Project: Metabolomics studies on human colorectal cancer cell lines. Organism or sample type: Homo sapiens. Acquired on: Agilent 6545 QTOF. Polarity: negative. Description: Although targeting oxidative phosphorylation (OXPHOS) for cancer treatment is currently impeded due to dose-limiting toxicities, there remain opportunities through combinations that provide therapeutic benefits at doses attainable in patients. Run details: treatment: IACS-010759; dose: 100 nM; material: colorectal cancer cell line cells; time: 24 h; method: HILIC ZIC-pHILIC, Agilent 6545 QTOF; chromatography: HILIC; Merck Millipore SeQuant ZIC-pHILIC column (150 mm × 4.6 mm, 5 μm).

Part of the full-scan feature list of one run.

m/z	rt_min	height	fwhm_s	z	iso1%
250.997	2.42	2.4e3	5	-	-
617.083	2.43	2.9e3	6	-	-
544.992	2.47	2.3e3	7	-	-
250.986	2.47	2.3e3	6	-	-
131.028	2.52	6.4e3	47	-	-
255.252	2.52	2.5e3	34	-	-
508.058	2.53	2.8e3	12	-	-
329.114	2.54	4.2e3	41	-	-
132.923	2.54	2.6e3	59	-	-
594.990	2.55	2.3e3	9	-	-
163.988	2.58	4.1e3	51	-	-
807.990	2.59	3.1e3	927	-	-
494.991	2.60	3.3e3	5	-	-
122.968	2.62	4.0e3	40	-	-
188.939	2.63	2.9e3	47	-	-
130.031	2.64	4.7e3	48	-	-
164.999	2.64	4.1e3	32	-	-
828.990	2.66	3.2e3	810	-	-
174.024	2.66	2.9e3	45	-	-
138.941	2.66	2.1e3	48	-	-
352.097	2.67	4.4e3	4	-	-
166.054	2.67	3.9e3	57	-	-
166.070	2.67	2.2e3	41	-	-
207.995	2.68	3.4e3	55	-	-
603.986	2.68	3.0e3	9	-	-
120.053	2.69	5.0e3	9	-	-
471.966	2.69	4.2e3	30	-	-
391.094	2.69	3.1e3	30	-	-
295.002	2.69	2.3e3	20	-	-
247.466	2.70	3.9e3	5	-	-
219.011	2.72	5.1e3	43	-	-
444.996	2.72	3.1e3	9	-	-
130.017	2.73	1.0e4	46	-	-
218.993	2.75	8.7e3	45	-	-
498.953	2.78	6.4e3	49	-	-
352.098	2.79	5.7e3	18	-	-
544.992	2.79	2.3e3	9	-	-
353.079	2.80	2.8e3	37	-	-
218.014	2.81	4.4e3	46	-	-
175.021	2.81	3.6e3	38	-	-
